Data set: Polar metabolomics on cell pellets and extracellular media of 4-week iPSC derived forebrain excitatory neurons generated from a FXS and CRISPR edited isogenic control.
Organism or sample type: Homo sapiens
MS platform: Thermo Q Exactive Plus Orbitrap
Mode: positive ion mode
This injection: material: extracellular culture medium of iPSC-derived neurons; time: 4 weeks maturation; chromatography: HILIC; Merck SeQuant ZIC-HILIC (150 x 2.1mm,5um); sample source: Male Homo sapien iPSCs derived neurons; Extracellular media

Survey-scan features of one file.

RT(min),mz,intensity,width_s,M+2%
0.05,88.076,3.9e6,16,-
0.15,100.113,5.6e5,7,-
0.41,88.076,4.0e6,33,-
0.41,100.113,7.4e5,55,-
0.44,171.149,3.1e6,19,-
0.44,123.056,1.7e6,13,-
0.51,131.163,1.8e6,33,-
0.53,123.056,1.6e6,15,-
0.53,97.077,8.2e5,33,-
0.75,90.092,9.4e5,106,-
0.78,171.149,2.9e6,13,-
1.12,88.076,3.8e6,20,-
1.12,237.196,9.5e5,61,-
1.26,144.982,5.4e5,118,-
1.31,116.071,2.8e6,39,-
1.41,114.092,1.1e6,95,-
1.53,98.072,1.2e6,125,-
1.55,116.071,2.5e6,31,-
1.55,97.077,1.0e6,89,-
1.55,124.087,4.9e5,123,-
1.62,171.149,3.1e6,64,-
1.67,74.097,4.0e6,7,-
1.67,88.076,3.9e6,46,-
1.67,73.077,1.6e6,36,-
1.67,118.087,1.1e6,116,-
1.67,112.087,9.7e5,122,-
1.67,100.113,8.2e5,57,-
1.67,95.061,5.9e5,96,-
1.75,74.097,3.0e6,6,-
1.89,116.144,1.5e6,42,-
1.92,628.195,1.0e6,10,39
1.92,702.214,9.9e5,9,50
1.92,776.232,8.0e5,9,55
1.92,850.251,6.1e5,9,61
1.94,371.101,7.6e5,12,17
1.96,554.176,6.0e5,10,37
1.99,171.149,2.9e6,20,-
2.01,393.286,3.2e6,9,3
2.01,376.259,1.7e6,9,-
2.04,432.238,4.2e6,7,-
2.06,387.180,2.0e7,9,4
2.06,404.207,8.1e6,9,3
2.06,105.070,2.5e6,7,-
2.06,267.123,1.3e6,7,-
2.06,121.065,9.6e5,9,-
2.06,118.065,4.8e5,9,-
2.08,492.125,2.5e6,21,-
2.08,962.264,7.0e5,17,-
2.13,470.144,5.9e8,10,4
2.13,939.280,2.4e7,10,12
2.13,97.029,2.1e6,8,-
2.13,117.535,1.3e6,11,-
2.13,71.048,6.4e5,11,-
2.13,160.062,4.9e5,10,-
2.13,691.252,4.7e5,17,-
2.15,206.104,8.5e7,11,-
2.15,136.062,3.8e7,11,-
2.15,265.047,2.6e7,10,1
2.15,98.985,3.9e6,10,-
2.15,140.011,2.3e6,11,-
2.15,176.995,1.9e6,10,-
2.15,961.262,1.4e6,19,-
2.15,207.101,1.4e6,11,-
2.15,119.035,1.0e6,10,-
2.15,137.059,8.2e5,10,-
2.15,493.130,6.1e5,20,-
2.15,71.048,6.0e5,6,-
2.18,240.180,9.5e5,10,-
2.20,408.188,8.4e5,11,-
2.30,171.149,2.9e6,6,-
2.32,116.071,2.2e6,13,-
2.37,226.180,1.1e6,7,-
2.39,171.149,2.9e6,14,-
2.39,156.138,8.6e5,10,-
2.42,309.148,3.8e6,7,5
2.42,331.130,4.9e5,7,-
2.44,708.242,6.2e5,6,-
2.44,338.146,5.0e5,9,-
2.47,400.102,3.5e7,9,2
2.47,611.189,8.7e5,9,-
2.47,621.210,8.0e5,9,-
2.49,116.071,2.5e6,12,-
2.49,114.067,1.3e6,113,-
2.51,275.139,7.2e5,7,-
2.56,302.196,3.3e6,7,-
2.56,239.149,7.6e5,9,-
2.56,174.185,5.3e5,7,-
2.61,114.092,4.2e6,7,-
2.61,195.123,1.0e6,12,-
2.63,130.159,1.8e6,13,-
2.63,128.954,6.4e5,13,-
2.66,160.076,9.6e5,12,-
2.66,118.087,9.2e5,25,-
2.68,131.118,1.1e6,25,-
2.68,104.107,1.1e6,30,-
2.68,234.077,9.6e5,17,7
2.68,471.147,7.8e5,6,-
2.71,73.077,1.1e6,33,-
2.71,72.081,1.1e6,36,-
2.71,90.092,9.4e5,65,-
